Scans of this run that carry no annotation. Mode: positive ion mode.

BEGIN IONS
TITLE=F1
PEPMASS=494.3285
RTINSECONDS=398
98.9832 252
109.1018 263
155.0167 213
184.0514 217
184.0764 221
198.0564 318
218.9740 240
241.0217 232
276.2462 217
276.9214 240
295.0871 228
297.9074 333
298.8562 232
318.3491 252
322.3120 337
329.1694 256
336.3393 236
336.8833 217
337.3241 252
341.1449 267
348.1351 225
349.3392 263
353.3078 999
354.3052 782
413.8638 225
417.2920 267
428.8683 267
431.8781 279
END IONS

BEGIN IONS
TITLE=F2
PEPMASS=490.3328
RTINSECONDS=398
95.0821 160
98.9852 163
109.0976 142
121.1016 181
136.0154 186
145.1054 163
155.0135 385
190.0283 157
220.2067 142
240.9167 147
248.2431 269
318.3184 999
319.3230 405
322.8416 150
336.3298 627
349.1272 219
351.1344 157
353.3079 219
365.1450 261
369.8829 145
383.9775 165
393.7928 142
401.1734 232
403.1683 142
411.8379 165
420.1781 147
420.2010 145
466.7805 145
END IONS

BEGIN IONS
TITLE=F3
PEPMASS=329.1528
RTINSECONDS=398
91.0600 727
140.9569 456
160.9802 489
172.9543 478
178.9972 521
211.9862 727
230.8942 467
234.9795 608
236.8901 456
238.9130 413
240.2677 999
244.9180 565
260.9537 619
262.9282 956
263.8746 565
270.9276 815
280.9065 803
284.9402 565
286.3151 684
286.9561 652
289.1550 597
294.8943 695
294.9172 597
299.8824 695
300.8999 565
307.9382 782
308.9178 673
312.9174 565
END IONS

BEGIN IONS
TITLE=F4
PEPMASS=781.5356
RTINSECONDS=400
179.0771 77
184.0752 606
185.0707 71
214.0805 96
294.9333 84
299.7101 92
302.1509 68
361.2832 81
391.3323 78
392.2879 108
393.2953 77
415.2415 65
465.9810 86
572.3068 71
597.4902 69
602.8214 68
614.7141 77
639.6833 71
644.3578 68
645.3152 77
669.8698 95
686.7565 71
695.7825 113
723.5139 93
726.7079 75
736.5157 74
779.2462 95
781.5320 999
END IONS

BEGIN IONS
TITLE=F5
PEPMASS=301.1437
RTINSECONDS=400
136.9325 476
154.9425 741
172.9359 492
172.9566 429
174.9465 429
176.1199 406
193.9744 617
198.9256 476
204.9350 468
205.8763 554
206.9228 421
210.9732 429
216.9232 414
218.9268 414
228.9809 523
230.9322 999
235.9721 476
238.9314 437
239.9384 500
241.0032 515
241.9309 460
246.9894 445
248.9451 718
269.9154 484
276.9247 421
276.9578 523
278.9320 500
288.9519 554
END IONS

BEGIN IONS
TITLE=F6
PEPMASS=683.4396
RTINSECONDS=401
104.1068 62
140.8931 53
167.0949 98
169.2033 53
173.1271 72
190.0996 52
236.9759 61
253.0511 60
278.0784 54
368.8311 58
405.2529 62
459.2137 50
467.2234 61
478.3531 75
529.7739 55
550.8164 50
565.7460 66
574.1413 58
574.2415 70
591.7563 50
605.5510 54
606.7858 68
618.2769 57
625.5129 53
628.1188 49
639.2847 90
657.3096 50
683.4399 999
END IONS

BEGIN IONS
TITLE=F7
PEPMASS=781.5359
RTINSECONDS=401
107.9676 199
184.0720 593
186.0847 216
195.1125 191
212.0934 228
335.1796 199
383.3265 249
392.3053 170
399.2577 211
436.4062 178
439.2087 207
446.8619 166
504.1912 240
505.2285 174
547.3282 191
568.2861 182
571.7214 195
601.5418 182
608.2083 195
622.8727 187
656.7280 166
668.9687 170
692.6363 170
694.9848 166
747.1996 174
779.4351 166
779.5185 195
781.5371 999
END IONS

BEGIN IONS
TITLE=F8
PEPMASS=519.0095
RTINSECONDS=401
107.9676 249
275.1524 236
338.8404 253
346.8959 257
353.0240 228
363.1467 236
372.0601 269
410.8167 224
422.8352 216
424.4698 249
433.2108 261
438.0167 285
442.4779 277
447.2869 224
451.4872 453
458.8769 281
459.2975 318
476.2487 216
481.4791 236
489.4888 277
498.4991 999
499.0170 220
499.1942 232
507.4944 310
508.0051 249
509.2355 228
516.5008 236
517.3379 302
END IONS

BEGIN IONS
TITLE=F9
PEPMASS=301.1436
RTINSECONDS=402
93.0708 113
118.9231 158
127.9995 98
130.0794 119
136.9330 999
136.9850 133
146.9307 98
154.9448 403
160.0347 115
172.9547 209
173.9975 94
175.0782 115
190.9662 125
192.9554 203
194.8819 96
194.9060 96
195.9781 104
199.9233 117
206.0477 131
210.9695 197
215.9950 121
220.9663 110
221.9253 123
228.9790 217
230.9366 127
252.9087 115
268.1690 115
284.8999 125
END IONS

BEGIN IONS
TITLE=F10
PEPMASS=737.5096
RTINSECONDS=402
97.0621 118
107.9676 118
183.8733 112
184.0790 124
185.0872 182
187.1422 179
215.1447 173
286.1677 154
336.9344 127
397.8909 142
417.0278 127
512.7535 154
535.2390 133
561.2438 154
564.2369 176
576.7623 160
577.8334 121
578.2353 154
591.7659 157
606.2319 127
612.9637 118
639.3022 121
647.0331 185
660.4206 124
734.5457 124
734.5851 170
735.5708 142
737.5107 999
END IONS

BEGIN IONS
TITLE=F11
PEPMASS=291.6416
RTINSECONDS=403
99.9916 446
104.1088 361
119.0863 316
136.9336 305
152.9521 390
154.9429 299
167.0717 406
186.9163 322
192.9581 999
194.9891 372
205.8906 299
209.1272 288
210.9695 570
211.0166 440
212.9969 463
214.9579 293
221.0847 372
224.8886 350
227.1048 293
228.9779 316
242.9287 350
246.2154 327
251.9229 316
254.0145 310
260.9120 333
266.9645 344
270.9201 378
274.1695 316
END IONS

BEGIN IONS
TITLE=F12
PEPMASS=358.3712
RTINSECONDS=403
88.0766 27
102.0926 63
106.0881 164
133.0699 20
136.9355 55
172.1752 18
176.9634 24
192.8950 19
210.9675 25
213.9262 19
218.9151 19
221.0492 29
240.8981 26
250.9408 19
252.8454 24
272.8793 25
290.9547 21
292.9645 26
296.3337 25
304.8622 19
311.3105 19
314.3427 37
317.9754 21
334.9975 23
340.3597 280
341.3629 111
342.3590 21
358.3712 999
END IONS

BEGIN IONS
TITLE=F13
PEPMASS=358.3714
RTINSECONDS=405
102.0926 55
106.0882 175
107.0885 30
136.9268 22
137.1295 34
154.9399 22
189.0200 23
204.9350 29
209.1157 27
212.9028 28
219.8849 25
228.9900 24
246.8622 24
254.8788 26
269.9208 29
290.9004 26
290.9605 26
294.9196 24
296.3293 31
307.1006 29
312.3192 24
314.3426 109
314.8778 23
332.2239 27
340.3603 365
341.3630 29
342.3686 26
358.3706 999
END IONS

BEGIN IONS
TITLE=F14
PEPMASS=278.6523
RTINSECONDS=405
104.1108 380
119.0896 351
131.0914 339
134.9416 339
136.9365 387
149.0252 357
149.0515 488
154.0543 333
154.9410 589
172.9569 571
173.0564 333
180.9676 333
185.9164 404
188.9763 999
192.9593 446
193.9772 363
194.9082 672
203.1072 428
210.9689 833
212.9522 624
218.0766 369
233.9312 369
235.0772 416
236.0975 714
245.0962 380
251.9254 357
254.0716 399
260.2469 345
END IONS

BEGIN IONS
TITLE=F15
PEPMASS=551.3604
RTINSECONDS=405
116.9675 45
119.9567 43
120.0831 59
136.0781 53
208.1814 48
220.0354 48
240.0309 55
261.0373 55
287.0336 61
301.0035 44
308.9134 46
313.2202 52
340.2964 54
341.3141 49
342.3038 61
344.3209 56
359.8887 49
367.3191 48
380.3670 67
424.9659 119
461.2707 42
462.2778 90
478.7450 56
502.3205 46
508.0012 49
522.2927 47
534.2817 53
551.3613 999
END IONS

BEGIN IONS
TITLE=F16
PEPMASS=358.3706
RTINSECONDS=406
102.0877 83
106.0871 138
107.0967 62
173.0799 74
193.9634 64
210.9674 70
213.8913 94
213.9233 70
223.9138 82
241.9619 75
247.8889 82
257.8829 64
263.9102 81
286.9460 82
304.8830 64
306.9472 68
310.9091 153
312.3332 75
314.3426 127
318.2203 82
318.9308 70
320.8993 75
322.3769 74
330.0908 70
340.3590 340
341.3617 75
346.4068 94
358.3692 999
END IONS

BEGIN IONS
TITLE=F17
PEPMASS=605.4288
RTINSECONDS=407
104.1048 163
149.0224 152
198.0900 246
234.0439 163
235.0436 159
307.9906 181
332.9441 232
341.0641 181
343.3171 185
344.8898 239
386.8335 217
395.1169 261
408.8184 156
419.1846 221
423.2364 174
427.8015 214
442.8574 163
460.2207 152
462.2895 185
485.3253 159
492.8426 185
502.8336 163
512.8152 224
522.8250 279
534.2495 156
578.8384 166
593.3889 181
605.4250 999
END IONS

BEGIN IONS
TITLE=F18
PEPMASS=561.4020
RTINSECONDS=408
123.0807 112
133.1020 88
167.0872 112
173.0852 102
271.2511 86
297.9692 120
333.9420 88
334.8573 118
354.8773 94
358.2370 94
395.9243 128
396.8594 120
397.3790 148
442.4847 116
444.7147 134
446.0167 108
451.5045 88
467.8345 100
470.7748 102
477.2308 102
492.3214 96
496.7737 100
498.4874 98
507.5124 88
511.0245 98
519.2952 106
545.9648 130
561.4016 999
END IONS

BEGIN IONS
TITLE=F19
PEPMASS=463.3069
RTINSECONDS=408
123.1116 89
163.1032 101
171.0697 78
181.0292 126
218.0796 90
227.1296 75
236.9912 126
292.9338 95
315.8815 84
330.9121 78
332.8917 73
337.1573 85
339.2178 160
355.2224 73
366.3433 104
371.8797 77
376.8741 89
377.1948 82
383.1940 89
387.1232 101
388.8520 90
396.8832 87
400.1808 95
415.1969 124
426.8223 111
437.7210 107
443.2553 80
463.3057 999
END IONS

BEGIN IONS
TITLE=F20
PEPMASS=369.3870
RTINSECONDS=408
133.0194 141
154.9424 91
186.9708 128
232.9378 110
253.8844 121
254.8811 162
257.0048 99
260.9409 89
263.1315 102
266.8539 91
267.2735 121
286.8752 102
289.9406 136
297.8765 125
318.2097 91
319.3788 175
321.2559 87
324.3311 999
324.9727 84
325.3324 298
326.3375 97
338.8734 102
342.2339 80
345.1707 141
353.2110 125
354.1766 91
354.8849 117
360.2475 125
END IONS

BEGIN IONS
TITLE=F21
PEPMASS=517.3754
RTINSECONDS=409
165.0534 119
185.0734 140
199.0940 143
237.1107 153
238.9653 122
259.0123 130
316.2000 125
319.9374 145
330.8759 158
333.6838 171
336.8578 122
338.8441 127
344.3430 200
353.1175 153
353.3120 153
389.2799 132
391.7852 125
392.3250 182
406.8249 140
412.8563 148
426.9662 125
432.8381 132
444.8658 166
449.1703 143
456.2050 138
498.3452 150
505.8818 132
517.3749 999
END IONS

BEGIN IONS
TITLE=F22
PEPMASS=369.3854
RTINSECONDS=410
97.1013 145
125.1137 148
131.0094 177
135.1140 140
154.9397 137
166.0751 193
228.9930 150
233.0858 156
249.8952 137
250.9439 158
253.8718 140
262.2477 145
267.2767 166
275.1458 132
275.8659 166
280.9031 185
289.8898 210
289.9474 132
291.9536 142
299.8980 185
310.0442 169
321.8733 166
324.3296 999
325.3315 145
326.2368 134
330.0040 145
339.2215 137
366.8729 166
END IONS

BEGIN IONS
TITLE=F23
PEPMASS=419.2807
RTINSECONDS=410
104.1027 261
117.0730 253
149.0321 209
159.0418 194
186.0928 229
188.9210 245
189.0310 209
224.1044 209
236.1341 190
263.0799 186
272.1237 241
281.1834 225
282.9114 233
290.2898 201
297.0801 261
306.2189 209
308.9903 209
312.8751 253
313.2096 197
322.2304 229
331.3141 201
341.2037 186
342.8908 300
350.9666 272
354.8698 237
357.2206 186
367.3724 221
419.2810 999
END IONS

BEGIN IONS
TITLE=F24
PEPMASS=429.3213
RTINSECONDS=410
98.0961 38
104.1068 39
136.9361 36
156.1410 46
156.9979 40
161.0181 33
165.0866 44
174.1540 38
182.0911 46
212.9348 37
275.8891 41
276.8917 35
281.8880 48
297.2874 44
310.8297 37
315.1957 50
319.0836 37
323.2279 35
324.3270 92
325.3342 42
331.2076 37
337.2085 39
343.3134 39
345.1819 35
357.0025 47
371.2122 34
388.8991 39
429.3216 999
END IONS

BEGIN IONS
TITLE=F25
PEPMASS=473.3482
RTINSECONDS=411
112.9919 141
129.0396 147
133.0653 156
200.0640 147
202.0620 167
213.0713 164
224.9185 159
270.1018 167
304.1572 125
312.1609 181
333.8656 178
337.2012 136
338.8257 127
340.8693 156
351.3321 159
358.8550 136
361.2000 161
370.9669 125
372.9013 232
376.9282 144
387.2603 198
395.0774 130
406.8892 170
407.8291 173
426.0127 159
432.8174 184
471.2672 130
473.3470 999
END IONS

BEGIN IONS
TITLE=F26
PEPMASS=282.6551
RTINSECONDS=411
104.1097 127
112.9910 383
113.9969 228
126.1264 137
130.0317 123
136.9331 155
139.0871 125
149.0369 157
158.0369 121
162.9501 177
165.0278 137
177.0216 139
182.9407 121
184.0756 999
210.9708 294
221.9288 129
222.9261 127
222.9975 123
224.8916 117
224.9304 117
226.9077 131
228.9809 298
242.9039 135
242.9349 123
254.9971 129
261.9159 129
270.0560 131
280.9632 123
END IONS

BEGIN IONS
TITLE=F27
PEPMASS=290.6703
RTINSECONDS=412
112.9926 627
136.9268 607
139.0378 735
149.0369 627
180.9569 490
184.0754 999
189.0447 490
192.9558 588
197.8968 744
201.0505 666
205.8991 793
211.9166 617
212.9231 529
224.1044 715
228.9779 646
230.9245 598
231.9205 685
238.0094 588
242.9939 519
246.9998 637
252.9277 539
256.0107 470
260.9152 519
261.0406 676
265.0494 539
267.2800 519
275.9320 627
281.9214 470
END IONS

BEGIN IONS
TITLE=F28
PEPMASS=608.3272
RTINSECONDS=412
104.1104 999
105.1103 404
137.0036 178
184.0743 174
190.9650 174
203.0193 237
204.0954 205
245.9906 216
289.1448 191
293.1655 178
294.1784 195
358.0562 174
436.1859 202
447.8805 188
464.2470 174
481.2608 178
492.7808 226
496.7870 181
506.2914 223
507.3032 167
524.3187 219
546.3463 240
547.3655 209
562.3211 317
604.3469 181
605.4287 539
606.4246 202
608.3308 209
END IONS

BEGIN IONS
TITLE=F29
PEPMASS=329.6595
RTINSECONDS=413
104.1129 640
158.0344 706
160.0272 695
167.0460 597
168.0016 727
184.0730 999
192.9538 662
198.9677 597
218.9092 640
228.9809 532
240.1056 923
240.2700 532
244.9616 576
245.9125 608
251.0606 640
256.0199 554
269.2684 793
270.9267 673
271.8742 652
284.0205 532
284.8999 619
286.3116 586
291.1648 684
296.0588 532
299.6721 717
302.8986 695
312.0312 630
314.0767 630
END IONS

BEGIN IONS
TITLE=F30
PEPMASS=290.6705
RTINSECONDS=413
99.0406 723
104.1068 420
112.9877 317
113.0935 310
118.9243 351
136.9012 407
136.9331 999
154.9427 324
162.9482 407
163.0219 386
166.9457 344
172.9543 413
174.9439 379
184.0756 331
190.9539 379
210.9714 407
228.9779 393
230.9291 386
233.1192 379
240.0988 324
242.9349 455
243.9876 372
254.9987 441
257.0048 344
263.9392 434
267.8986 510
270.1378 407
288.9350 448
END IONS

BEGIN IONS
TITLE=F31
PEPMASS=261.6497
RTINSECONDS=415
118.9205 230
122.9151 187
136.9302 457
143.9975 191
152.9497 246
156.9754 191
164.9383 191
174.9647 308
176.9475 199
177.1541 183
179.1277 211
180.9301 180
192.9558 234
196.9851 199
197.9864 180
198.9665 226
200.9320 176
202.9284 500
216.9730 250
218.9347 492
219.9321 230
220.9368 180
221.0817 226
231.9448 238
236.9503 999
239.9415 265
254.9587 199
259.9677 285
END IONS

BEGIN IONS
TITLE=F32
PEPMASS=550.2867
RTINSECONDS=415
124.9957 112
136.9314 128
163.9583 146
179.9742 152
184.0758 402
197.9881 120
249.2381 114
251.1615 154
254.0111 264
294.3286 120
331.9773 118
362.8548 124
367.3381 122
395.4809 114
395.9916 154
396.9824 120
424.4901 114
442.4973 152
443.2341 398
444.2248 223
456.1737 118
461.2413 810
462.2375 280
479.2525 999
480.2547 217
504.2806 652
505.2800 207
520.8065 128
END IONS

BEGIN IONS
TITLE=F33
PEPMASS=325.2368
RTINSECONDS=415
121.9176 51
130.0295 47
136.9309 60
152.9595 47
154.9473 55
156.9380 62
178.9413 66
184.0865 52
184.2065 160
185.2169 62
186.2222 999
187.2263 95
192.9585 57
194.9143 68
198.9200 45
215.9979 56
226.9077 55
229.0562 51
234.9399 51
244.9211 54
252.9452 62
260.9409 54
262.9325 45
296.0691 55
300.9310 59
302.9263 52
314.8390 46
318.8988 49
END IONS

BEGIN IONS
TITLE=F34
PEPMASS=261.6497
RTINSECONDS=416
97.9956 378
117.0041 277
118.9235 249
130.9456 315
152.0747 239
152.9546 301
163.0956 311
181.1122 263
195.9223 263
198.9958 291
200.9264 702
201.9205 253
202.9215 234
202.9427 291
203.0562 234
203.9306 363
203.9647 277
204.9265 320
206.9457 301
210.9790 244
213.9117 263
218.9478 253
221.9466 354
224.9483 306
230.9124 234
232.9248 239
236.9542 999
259.9741 220
END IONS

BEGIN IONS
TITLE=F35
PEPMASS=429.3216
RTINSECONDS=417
136.9268 42
139.0073 42
163.0117 59
180.9569 42
184.0784 51
191.0310 53
225.0170 52
240.8889 47
244.8681 47
262.1253 65
265.2600 60
294.8957 49
311.2963 451
312.3009 137
312.9211 55
316.8480 44
321.2095 48
322.2197 47
329.2127 42
330.8940 50
331.2126 61
331.9519 53
337.1829 42
345.8329 63
358.0486 47
363.1619 60
385.8165 69
429.3200 999
END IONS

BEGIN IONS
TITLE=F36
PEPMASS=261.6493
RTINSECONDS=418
118.9192 201
121.0424 297
131.0003 283
135.9388 255
136.9268 228
154.9399 524
190.8880 192
194.9875 301
195.9196 383
196.9041 242
198.9582 251
200.1963 214
200.9305 420
202.9308 255
204.1125 228
204.1552 324
210.9125 292
218.9372 999
222.1839 228
224.9424 237
229.9607 292
236.9442 511
237.9450 287
238.0125 233
239.9477 292
241.9371 205
254.9548 228
255.9584 242
END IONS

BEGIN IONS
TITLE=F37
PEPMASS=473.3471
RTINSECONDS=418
145.0479 196
161.0181 196
184.0757 258
200.0661 238
200.9997 210
210.9617 172
224.9155 169
254.8748 162
263.1412 238
321.1988 158
334.8663 214
336.8943 169
338.1996 190
352.8109 186
354.8549 224
365.2546 282
365.9167 210
372.8859 224
380.8368 158
381.1981 214
394.0258 200
395.9283 238
397.1370 183
407.8452 203
419.0583 227
419.5065 176
469.9245 196
473.3459 999
END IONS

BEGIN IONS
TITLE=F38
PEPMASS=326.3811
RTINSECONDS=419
100.9951 127
125.0002 82
131.0117 95
150.0396 120
162.9507 92
184.0730 86
184.2088 99
186.2229 612
198.9127 176
216.9261 82
218.8885 97
218.9298 82
225.0647 103
226.9047 79
234.9368 90
240.8920 103
243.9285 103
244.9211 114
247.1249 88
247.2157 92
252.9150 84
262.9298 97
264.1818 123
280.9419 131
299.9119 219
303.1376 84
308.9029 77
326.3795 999
END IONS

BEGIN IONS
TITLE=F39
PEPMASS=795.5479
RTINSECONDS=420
127.0736 120
133.0860 99
135.0816 88
184.0722 205
219.1301 74
270.9725 114
349.1272 107
413.2607 89
560.3060 97
591.3642 105
601.2587 82
609.5195 74
610.8025 97
630.7701 118
655.5504 103
665.9351 112
683.4435 86
686.7200 101
702.6711 86
703.0932 99
704.7882 82
730.7318 103
733.5137 74
792.2387 76
793.4715 80
793.5799 103
793.6229 131
795.5505 999
END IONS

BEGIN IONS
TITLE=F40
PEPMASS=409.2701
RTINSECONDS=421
133.0928 512
163.0193 520
236.1219 479
258.7690 658
281.1634 707
292.1101 463
292.9066 788
296.0314 512
298.2465 479
306.9088 512
311.8937 479
313.2051 569
332.8736 625
336.2042 455
337.2068 625
345.2188 650
352.8783 853
368.8810 471
370.8895 788
371.8951 479
381.3535 625
381.8900 463
388.2831 512
388.8677 641
389.6923 601
390.1560 577
390.8993 479
409.2668 999
END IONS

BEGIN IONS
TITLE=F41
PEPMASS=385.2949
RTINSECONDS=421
124.9957 401
157.0452 393
158.9289 442
165.0917 475
165.9520 475
180.9569 467
182.9865 401
184.0757 500
189.1651 410
190.0146 467
195.1042 581
206.9342 491
207.0631 581
232.9430 475
233.1131 385
249.1250 442
251.0858 631
267.9181 483
275.9420 410
277.1003 442
278.1017 508
293.1450 622
294.8922 524
338.3517 459
341.2074 418
346.9107 491
364.8744 590
385.2932 999
END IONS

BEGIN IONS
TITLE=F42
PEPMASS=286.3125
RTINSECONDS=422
118.9228 734
121.0052 217
136.9302 999
154.9412 367
166.9328 231
172.9532 279
182.9892 184
184.9299 221
192.9530 248
194.9791 200
198.9115 170
199.9120 180
202.9371 204
206.8884 197
207.8829 238
211.9543 200
218.0825 214
226.9089 200
228.9237 211
230.9245 180
231.8932 173
237.1168 194
239.0176 214
240.9290 184
244.9616 211
245.1080 184
252.9024 204
260.9248 200
END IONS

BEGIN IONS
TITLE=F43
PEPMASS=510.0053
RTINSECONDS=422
104.1083 999
105.1116 469
106.1207 184
125.0024 145
176.9978 140
184.0767 572
185.0951 163
222.9885 119
283.0219 137
283.1324 129
323.1993 129
327.1973 137
337.2012 124
378.1694 126
388.8946 235
410.9014 176
413.8233 134
430.4110 132
451.4931 126
469.1620 224
470.1446 119
471.2946 348
480.4883 140
485.8033 134
493.3818 140
498.5185 163
507.3331 129
508.3867 253
END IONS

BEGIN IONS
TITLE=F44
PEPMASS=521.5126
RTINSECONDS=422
184.0724 409
226.9526 318
338.6866 426
351.7052 369
360.8596 352
395.4216 324
395.4798 698
408.8304 426
416.8287 352
424.2072 301
424.4768 443
426.8223 324
435.3716 307
435.8784 454
442.9872 318
445.2646 312
446.7230 324
451.4990 659
451.9922 743
453.1777 318
463.0043 358
477.2047 352
480.4796 363
490.3759 312
498.4948 999
500.4845 403
507.5014 335
508.0057 386
END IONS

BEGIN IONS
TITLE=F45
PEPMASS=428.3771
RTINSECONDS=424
95.0860 236
130.9958 212
144.1022 205
163.0143 220
181.0292 232
198.9705 220
250.9408 401
270.9103 240
292.2632 212
293.2132 208
303.2277 205
310.8963 224
311.2968 519
312.2980 205
312.9103 228
314.2001 252
318.8384 212
321.8840 271
325.2670 256
345.2447 220
358.0712 212
358.8724 248
365.8787 208
367.1779 201
369.3084 598
377.2451 201
411.2161 212
428.3765 999
END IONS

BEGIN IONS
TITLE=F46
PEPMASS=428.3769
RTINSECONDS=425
101.9494 593
107.0844 736
112.9877 724
137.1341 593
163.0193 768
184.9408 648
229.1616 560
246.9873 637
258.0491 714
279.2245 768
291.9196 637
307.2541 714
308.9099 724
309.2773 571
311.2087 680
311.2948 999
314.8884 746
319.8662 626
320.1012 670
324.8615 549
324.9476 637
339.2252 549
354.8736 593
359.8585 637
376.2755 560
376.3256 659
385.3319 648
388.8614 637
END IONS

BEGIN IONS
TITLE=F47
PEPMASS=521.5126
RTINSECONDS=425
106.0551 288
184.0740 459
185.0842 298
194.1226 257
339.2252 288
350.7430 404
376.0207 298
384.1764 282
395.8412 242
396.4829 252
407.7366 278
417.2432 313
424.8018 252
432.4738 293
433.4843 282
451.5034 999
454.2799 308
472.8282 267
480.3967 282
480.4848 333
481.2128 313
489.4861 303
498.4901 278
498.9941 298
500.1729 257
506.2399 262
507.4916 358
507.5303 252
END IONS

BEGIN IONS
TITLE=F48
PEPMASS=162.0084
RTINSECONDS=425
101.9494 414
107.0535 479
115.9709 439
116.9352 447
120.0766 260
120.9417 341
122.0187 544
122.9526 341
133.9796 536
134.1017 390
135.1062 877
138.9674 341
140.0332 406
145.0790 179
146.0858 999
147.0851 398
149.1195 455
156.9604 276
END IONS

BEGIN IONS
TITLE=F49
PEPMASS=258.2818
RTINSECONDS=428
97.9937 290
107.0494 358
146.0202 371
146.9982 331
153.8938 317
168.9083 378
172.9516 324
179.9783 331
183.9353 425
186.9055 385
191.9398 506
198.9187 628
199.9215 472
200.9288 310
201.9262 419
204.9094 378
212.9171 283
212.9493 324
216.9279 459
217.9297 641
218.9362 999
234.9453 513
236.9466 472
237.9542 338
252.9562 533
253.9542 405
254.9542 763
255.9689 283
END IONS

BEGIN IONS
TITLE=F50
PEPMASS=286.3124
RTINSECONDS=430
104.1084 999
112.9919 634
118.9229 563
120.9242 352
125.0033 371
131.0026 423
136.9336 468
139.0307 506
152.9595 416
156.0393 359
156.9480 455
160.9272 320
162.9508 416
178.9439 429
180.9553 307
184.0740 333
184.9381 391
191.0227 314
198.9171 397
198.9686 723
210.9658 352
221.9288 307
234.9521 301
248.9460 423
252.9706 295
269.9154 365
273.1357 333
284.3291 333
END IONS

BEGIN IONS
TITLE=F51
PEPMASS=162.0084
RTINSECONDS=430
101.9514 250
104.0093 343
115.9666 492
120.9395 414
121.0894 414
122.9482 437
124.9757 390
131.0618 476
133.9852 468
134.0958 351
134.9429 351
135.1071 999
138.0352 492
138.9627 390
139.0026 437
146.0827 421
147.0899 281
149.1223 359
152.9521 258
END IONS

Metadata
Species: Homo sapiens
Instrument: maXis
Preparation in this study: Sputum extracted sequentially with ethyl acetate then methanol, dried and redissolved in methanol. Bruker maXis qTOF, water/acetonitrile gradient with 0.1% formic acid, 840 s run, positive ion data-dependent MS/MS.
Sample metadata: method: Bruker maXis qTOF, positive mode, LC-MS/MS; extract: ethyl acetate then methanol; clinical group: cystic fibrosis; material: sputum
Project: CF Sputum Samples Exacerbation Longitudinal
